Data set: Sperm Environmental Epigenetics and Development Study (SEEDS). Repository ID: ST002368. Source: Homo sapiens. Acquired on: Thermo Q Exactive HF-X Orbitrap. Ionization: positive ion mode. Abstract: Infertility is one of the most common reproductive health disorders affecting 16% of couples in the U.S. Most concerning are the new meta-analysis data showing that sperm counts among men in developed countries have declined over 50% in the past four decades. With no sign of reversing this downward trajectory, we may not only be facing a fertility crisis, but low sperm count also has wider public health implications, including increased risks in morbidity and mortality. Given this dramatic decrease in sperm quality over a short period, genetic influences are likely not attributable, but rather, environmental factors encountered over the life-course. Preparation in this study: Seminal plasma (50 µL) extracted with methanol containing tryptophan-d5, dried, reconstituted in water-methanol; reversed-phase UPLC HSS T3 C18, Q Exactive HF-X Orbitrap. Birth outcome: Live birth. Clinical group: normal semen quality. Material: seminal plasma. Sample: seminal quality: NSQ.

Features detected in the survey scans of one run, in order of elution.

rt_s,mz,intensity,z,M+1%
597,121.101,8.2e6,-,-
597,119.086,7.4e6,-,-
597,143.086,7.3e6,-,-
597,129.070,7.3e6,-,-
597,95.086,7.1e6,-,-
597,205.122,7.0e6,-,-
597,409.198,6.8e6,-,-
597,407.152,6.8e6,1,23
597,117.070,6.6e6,-,-
597,98.305,6.5e6,-,-
597,309.206,6.4e6,-,-
597,171.117,6.4e6,-,-
597,217.122,6.2e6,-,-
597,189.127,6.2e6,-,-
597,233.153,5.9e6,-,-
597,163.112,5.7e6,-,-
597,367.248,5.6e6,-,-
597,235.133,5.6e6,-,-
597,207.138,5.5e6,-,-
597,157.101,5.4e6,-,-
597,94.041,5.4e6,-,-
597,107.049,5.3e6,-,-
597,187.112,5.2e6,-,-
597,107.086,5.1e6,-,-
597,221.153,5.1e6,-,-
597,415.206,5.0e6,-,-
597,133.101,5.0e6,-,-
597,191.107,5.0e6,-,-
597,227.179,4.9e6,-,-
597,302.232,4.8e6,-,-
597,109.065,4.5e6,-,-
597,255.174,4.4e6,-,-
597,115.054,4.4e6,-,-
597,183.117,4.3e6,-,-
597,293.211,4.2e6,-,-
597,424.154,4.2e6,-,-
597,93.070,4.1e6,-,-
597,128.062,4.1e6,-,-
597,185.132,4.0e6,-,-
597,247.205,3.9e6,-,-
597,173.132,3.7e6,-,-
597,121.065,3.6e6,-,-
597,287.200,3.6e6,-,-
597,193.122,3.5e6,-,-
597,81.070,3.5e6,-,-
597,147.080,3.5e6,-,-
597,239.179,3.4e6,-,-
597,145.065,3.4e6,-,-
597,429.158,3.4e6,-,-
597,397.196,3.3e6,-,-
597,155.085,3.3e6,-,-
597,187.148,3.2e6,-,-
597,169.101,3.2e6,-,-
597,203.143,3.1e6,-,-
597,135.117,3.0e6,-,-
597,133.065,2.9e6,-,-
597,209.117,2.8e6,-,-
597,177.127,2.5e6,-,-
597,161.096,2.4e6,-,-
597,424.164,2.4e6,-,-
597,199.148,2.4e6,-,-
597,161.132,2.3e6,-,-
597,197.132,2.3e6,-,-
597,135.080,2.3e6,-,-
597,123.080,2.2e6,-,-
597,195.138,2.2e6,-,-
597,191.143,2.1e6,-,-
597,429.176,2.0e6,-,-
597,173.096,1.9e6,-,-
597,85.065,1.8e6,-,-
597,181.122,1.7e6,-,-
597,253.143,1.5e6,-,-
597,111.080,1.5e6,-,-
597,579.364,1.4e6,-,-
597,209.153,1.3e6,-,-
597,235.169,1.2e6,-,-
597,175.148,1.2e6,-,-
597,213.127,1.1e6,-,-
597,153.091,1.1e6,-,-
597,217.159,1.0e6,-,-
598,200.164,3.9e6,-,-
598,254.172,2.8e6,-,-
598,222.146,1.9e6,-,-
600,420.274,5.7e6,-,-
600,488.298,3.2e6,-,-
601,802.921,9.8e6,-,-
601,802.670,9.7e6,2,60
601,261.185,7.1e6,-,-
601,802.419,5.2e6,-,-
601,496.269,1.2e6,-,-
602,378.264,8.2e6,1,26
604,263.164,1.7e7,-,-
604,245.153,1.0e7,-,-
604,422.290,6.4e6,-,-
604,117.091,5.0e6,-,-
604,443.204,2.7e6,-,-
604,229.159,2.6e6,-,-
604,403.211,1.6e6,-,-
605,380.279,4.7e6,-,-
607,371.183,1.8e7,1,21
